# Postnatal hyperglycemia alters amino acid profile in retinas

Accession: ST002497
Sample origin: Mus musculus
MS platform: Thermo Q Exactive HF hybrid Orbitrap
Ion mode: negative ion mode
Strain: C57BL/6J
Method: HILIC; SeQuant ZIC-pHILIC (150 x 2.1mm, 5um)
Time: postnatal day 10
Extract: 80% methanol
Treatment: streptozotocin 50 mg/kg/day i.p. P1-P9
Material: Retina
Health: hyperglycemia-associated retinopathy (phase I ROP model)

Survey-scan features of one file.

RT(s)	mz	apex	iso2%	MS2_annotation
64	91.0289	8.8e5	2
64	163.0614	8.5e5	-
64	92.0242	8.4e5	-
64	136.0504	7.1e5	-
64	133.0508	6.4e5	-
64	82.0399	6.1e5	-
64	148.0505	5.8e5	-
64	121.0508	5.8e5	-
64	120.0555	5.5e5	-
64	110.0347	5.5e5	-
64	186.0776	5.2e5	4
64	150.0661	4.9e5	-
64	122.0348	4.6e5	-
64	157.0509	4.5e5	-
64	130.0399	4.5e5	9
64	171.0666	4.3e5	-
64	159.0665	4.2e5	-
64	123.0552	4.0e5	-
64	147.0665	3.9e5	5
64	124.0504	3.6e5	-
64	134.0348	3.5e5	-
64	105.0446	3.4e5	-
64	118.0399	3.2e5	-
64	138.0661	3.2e5	-
64	149.0457	2.9e5	-
64	162.0662	2.9e5	-
64	175.0615	2.8e5	-
64	111.0551	2.8e5	-
64	108.0191	2.4e5	-
64	173.0822	2.4e5	-
64	81.0446	2.4e5	8
64	172.0618	2.4e5	-
64	90.0086	2.3e5	-
64	68.0130	2.2e5	-
64	189.0772	2.1e5	-
64	198.0776	2.1e5	-
64	107.0239	2.0e5	-
111	172.9569	2.0e5	-
113	188.9384	2.0e5	-
116	107.0351	4.2e6	-
133	177.0772	2.6e5	-
135	131.0351	6.8e5	-
140	885.5512	3.1e5	-
140	834.5305	2.8e5	11
148	165.0398	3.1e5	-
148	239.0591	2.9e5	11
150	790.5407	2.3e5	62
151	311.1684	4.0e6	4
151	325.1839	1.4e6	4
151	339.1995	5.5e5	4
151	820.5723	2.6e5	14
151	794.5565	2.1e5	15
153	297.1526	2.7e6	4
153	283.2639	6.5e5	-
153	327.2326	3.5e5	-
155	281.2483	3.5e5	-
158	255.2325	1.2e6	1
158	326.3061	8.4e5	2
158	303.2326	3.5e5	-
158	305.1755	3.2e5	-
158	374.2447	3.0e5	-
158	253.2169	2.6e5	-
158	298.2748	2.0e5	-
158	329.0466	1.9e5	-
160	257.1755	5.1e5	-
160	145.0510	4.4e5	-
160	227.2011	3.4e5	-
160	223.1697	2.1e5	-
160	295.2275	2.0e5	-
161	293.1756	4.5e6	1
161	221.1540	2.3e5	-
163	199.1695	1.3e6	-
163	236.1049	2.3e5	-
165	299.2013	7.3e5	-
165	385.1656	4.1e5	-
165	265.1078	3.5e5	-
166	222.0514	4.0e5	-
168	171.1380	1.2e6	-
171	329.1902	2.1e5	-
173	157.1223	2.3e6	-
174	227.1217	9.7e5	4
174	165.0398	3.9e5	5
174	185.1109	3.1e5	5
174	223.1809	2.4e5	-
176	173.0241	5.2e5	-
177	228.0694	2.5e6	4
179	143.1066	5.3e5	-
180	211.1444	3.1e5	-
181	182.0086	2.2e5	-
183	145.0508	6.5e5	-
188	129.0909	3.5e5	-
188	212.0743	2.0e5	-
190	164.9770	5.1e5	3
190	514.2844	2.0e5	-
191	199.0756	1.1e6	-
191	159.1016	2.3e5	-
194	207.0113	2.3e5	-
195	113.0051	1.8e6	-
195	254.0124	3.4e5	-
197	222.0513	4.6e6	-
197	113.0063	4.3e6	-
197	112.9629	3.7e6	-
197	115.0751	8.3e5	-
197	236.0922	3.4e5	-
197	137.0344	3.2e5	-
197	174.0584	3.2e5	-
197	129.0544	3.0e5	-
197	219.9889	2.6e5	-
197	202.1076	2.6e5	-
197	237.1238	2.0e5	-
199	112.8973	2.5e5	-
199	206.0814	2.1e5	-
200	112.9841	5.2e8	-
200	174.9849	7.4e6	-
202	68.9945	3.3e7	-
202	226.9777	7.2e6	-
202	112.9623	5.6e6	-
202	213.9630	2.6e5	-
203	188.9384	2.2e5	-
205	113.0058	5.1e6	-
205	69.0047	4.3e5	-
206	113.0055	4.8e6	-
206	202.0283	4.4e5	-
209	113.0066	1.8e6	-
209	137.0232	3.9e5	-
211	112.9410	2.0e5	-
212	112.9635	5.2e5	-
214	106.0398	9.9e6	-
214	107.0351	3.4e6	-
214	83.0239	1.2e6	-
214	145.0508	7.0e5	-
214	131.0351	4.8e5	-
214	82.0398	4.6e5	-
214	92.0242	4.6e5	-
214	136.0504	4.3e5	-
214	148.0504	3.3e5	-
214	122.0347	3.0e5	-
214	150.0661	2.6e5	-
214	138.0661	2.4e5	-
214	123.0552	2.2e5	-
214	147.0664	2.2e5	-
214	162.9590	1.9e5	-
215	112.9630	8.0e5	-
215	150.0007	7.9e5	-
215	121.0282	6.2e5	-
215	165.0546	3.6e5	-
216	113.0059	6.5e5	-
216	131.0701	2.5e5	-
218	148.9998	3.6e5	-
219	100.9844	4.9e5	-
219	113.0062	3.6e5	-
223	165.9779	2.5e6	8
223	91.0209	2.0e6	-
244	134.0460	4.2e5	-
244	128.0163	2.4e5	-
244	105.9348	2.2e5	-
245	114.9351	3.6e5	49
247	101.0596	2.6e5	-
259	190.0534	6.4e5	4
259	121.0284	3.2e5	-
266	125.0344	2.0e6	-
266	241.0825	1.4e6	1
266	304.0783	2.4e5	-
267	121.0395	4.1e6	-
274	117.0545	7.5e5	-
278	132.0555	5.3e5	-
278	133.0508	2.8e5	-
280	107.0431	3.0e5	-
280	136.0505	2.2e5	-
286	146.0270	2.3e5	-
286	151.0502	2.1e5	-
298	166.0532	4.9e5	-
298	172.9569	2.3e5	-
298	129.0545	2.1e5	-
306	87.0439	3.0e5	-
309	109.0395	6.6e5	-
309	83.0239	6.2e5	-
309	163.0614	3.5e5	-
309	91.0289	3.5e5	-
309	131.0351	3.1e5	-
309	82.0399	2.7e5	-
309	110.0348	2.2e5	-
309	148.0505	2.2e5	-
309	120.0555	2.0e5	-
312	133.9905	9.5e5	3
316	227.0667	1.1e6	1
325	394.0922	9.7e5	5
325	204.0657	2.3e5	-
328	145.0508	4.1e5	-
332	166.0168	9.7e6	4
333	111.0187	3.5e6	-
337	433.1144	9.3e5	4
346	103.0388	3.7e6	-
348	329.0848	3.9e5	-
348	302.0658	2.0e5	-
349	134.0459	2.1e7	-
349	266.0890	4.0e6	-
349	533.1863	1.3e6	2	C20H25N10O8-
349	288.0711	3.7e5	-
349	135.0431	3.3e5	-
352	350.0715	3.3e5	-
353	87.0075	6.4e5	-
353	189.0330	2.4e5	-
353	399.1090	2.1e5	-
357	485.2001	8.9e5	3
358	132.0113	1.4e6	-
361	131.0352	2.2e5	-
362	110.9746	2.1e5	-
365	218.1026	7.9e6	1
366	437.2138	3.8e5	-
370	124.0062	7.9e5	-
370	73.0283	6.5e5	-
370	240.0848	2.4e5	-
370	131.0351	2.1e5	-
372	129.0181	2.0e5	-
384	82.9529	8.0e5	-
386	130.0497	7.5e5	-
386	84.9500	3.0e5	-
387	181.0496	5.4e6	1
387	166.0168	4.4e6	4
387	327.0233	1.2e6	32
387	112.0504	4.1e5	-
391	410.0871	1.6e6	4
393	425.1199	1.1e6	3
394	265.0438	4.2e5	-
396	196.0276	1.7e6	4
396	271.0390	5.8e5	4
396	440.0977	4.3e5	5
399	509.1136	2.4e5	3
400	111.0187	1.7e7	-
400	243.0617	1.1e7	1
400	487.1316	2.2e6	4
400	178.0170	1.3e6	4
400	422.0873	2.3e5	-
402	103.0388	2.8e6	-
402	279.0385	7.0e5	31
404	394.0923	2.3e5	-
405	306.0575	1.3e6	1
407	408.1409	2.0e6	3
407	401.0824	2.5e5	-
407	418.1683	2.0e5	-
410	164.0705	1.1e7	-
410	174.0979	1.3e6	-
410	404.1307	3.4e5	-
410	89.0381	3.1e5	-
411	379.1004	3.7e6	1
413	160.0604	1.0e6	-
413	136.0271	2.9e5	-
413	164.0343	2.2e5	-
413	341.0795	2.1e5	-
416	135.0299	2.7e7	-
417	89.0230	1.6e8	-
417	92.0241	4.6e5	-
421	271.0695	2.8e5	-
421	88.9928	2.0e5	-
422	293.0514	1.4e6	-
422	189.0566	4.0e5	-
424	87.0076	3.9e5	-
424	221.0116	3.6e5	-
424	223.0387	2.0e5	-
425	89.0229	2.4e8	1
425	187.0410	8.7e6	1
425	186.0446	2.1e6	-
425	157.0120	7.5e5	-
425	288.9857	5.4e5	-
425	109.0395	5.4e5	-
425	83.0239	4.7e5	-
425	145.0508	4.0e5	-
425	136.0504	3.4e5	-
425	163.0614	3.1e5	-
425	71.0126	2.6e5	-
425	121.0507	2.3e5	-
425	131.0350	2.3e5	-
425	135.0019	2.1e5	-
426	235.0817	3.5e5	-
426	179.0550	2.0e5	-
427	315.0334	3.0e5	-
427	146.0447	2.9e5	-
430	89.0383	2.5e6	26
430	103.0388	1.3e6	-
431	172.9569	2.8e5	-
434	89.0082	8.2e5	-
438	306.0576	4.1e5	-
438	152.0011	2.0e5	-
440	146.9648	3.2e6	1
440	235.9530	3.3e5	-
442	116.0341	2.3e5	-
443	130.0861	6.3e6	-
443	217.0823	7.5e5	-
443	280.0783	2.7e5	-
445	103.0137	1.5e6	1
445	137.1033	1.1e6	-
449	266.9937	2.1e5	-
449	598.1501	2.0e5	5
453	330.0688	3.0e6	2
453	155.0087	2.2e5	-
455	119.0338	3.4e5	13
455	470.1891	2.7e5	-
456	128.0341	1.6e7	1
456	396.1158	5.5e5	-
456	267.1493	2.3e5	-
456	351.0556	2.2e5	-
459	267.0729	5.1e7	1
459	135.0300	1.0e7	-
459	535.1542	3.4e6	3	C20H23N8O10-
459	268.0706	5.9e5	10
459	289.0551	2.7e5	-
459	92.0242	2.1e5	-
461	160.0604	3.4e5	-
470	137.1033	1.1e6	-
471	178.0711	8.1e5	-
471	116.0705	4.6e5	-
472	187.0715	1.2e6	-
476	144.0291	1.1e6	-
476	126.0185	4.4e5	-
476	215.8369	3.0e5	-
477	126.9038	1.4e6	-
480	146.0447	5.5e6	84
483	137.0344	2.2e6	1
484	154.0564	1.0e6	-
484	93.0446	3.4e5	-
484	119.0338	2.6e5	25
486	203.0816	1.3e7	-
486	106.0398	2.8e6	-
486	107.0351	9.7e5	-
486	429.1541	4.4e5	3
486	407.1721	4.1e5	3
486	109.0395	3.9e5	-
486	83.0239	3.2e5	-
486	145.0509	2.5e5	-
486	132.0555	2.3e5	-
486	163.0614	2.2e5	-
487	189.0395	5.8e6	1
487	124.9902	4.8e6	4
487	225.0639	4.5e5	-
487	116.0494	2.1e5	5
491	94.9794	3.1e6	-
491	185.0211	1.9e6	1
491	317.0180	2.0e5	-
493	189.0758	2.1e5	-
494	377.0484	3.5e5	-
497	155.0451	8.4e5	-
498	171.0652	2.1e5	-
504	242.0777	2.8e6	1
504	110.0347	4.1e5	-
505	151.0250	4.9e6	-
505	89.0232	3.6e6	-
508	106.0398	7.8e5	-
511	243.0617	1.7e6	-
512	163.0601	2.8e5	-
519	150.0410	8.3e6	-
519	323.0731	3.2e5	-
519	301.0912	2.4e5	-
519	383.0466	2.2e5	-
520	133.0144	2.7e5	-
521	191.0188	4.5e6	1
521	129.0181	2.6e6	1
521	172.0231	4.6e5	-
521	152.9947	4.4e5	-
527	100.9844	3.9e5	-
528	172.9569	4.3e5	-
538	116.0704	4.0e6	-
538	122.0843	6.2e5	-
538	304.0659	3.1e5	-
541	282.0838	1.4e7	1
541	179.0551	2.7e6	1
541	106.0398	1.2e6	1
541	565.1761	6.3e5	4
541	107.0351	4.3e5	-
544	283.0813	2.0e5	-
548	88.0392	5.0e5	-
548	131.0450	3.3e5	-
548	149.0444	2.7e5	-
552	254.0149	5.7e5	2
555	114.0548	7.7e6	-
555	120.0686	4.5e5	-
559	226.0384	4.1e5	5
561	142.9974	3.3e5	-
563	372.0933	8.5e5	2
563	167.0122	2.8e5	-
563	180.1093	1.9e5	-
564	354.0316	7.2e5	6
564	354.0828	5.0e5	2
564	132.0291	2.7e5	-
566	383.1221	2.5e6	2
566	361.1403	1.1e6	2
566	393.1496	2.2e5	-
567	180.0655	2.5e7	-
567	287.0517	1.4e6	1
567	190.0929	1.4e6	-
567	111.0188	2.5e5	-
569	202.0477	6.5e5	-
572	387.1408	3.3e5	-
573	135.0286	1.3e7	1
575	327.0566	1.2e6	2
576	341.1715	3.1e5	-
579	206.0662	2.0e5	-
580	167.0200	8.8e5	-
584	222.0976	2.3e6	1
584	101.0232	8.8e5	-
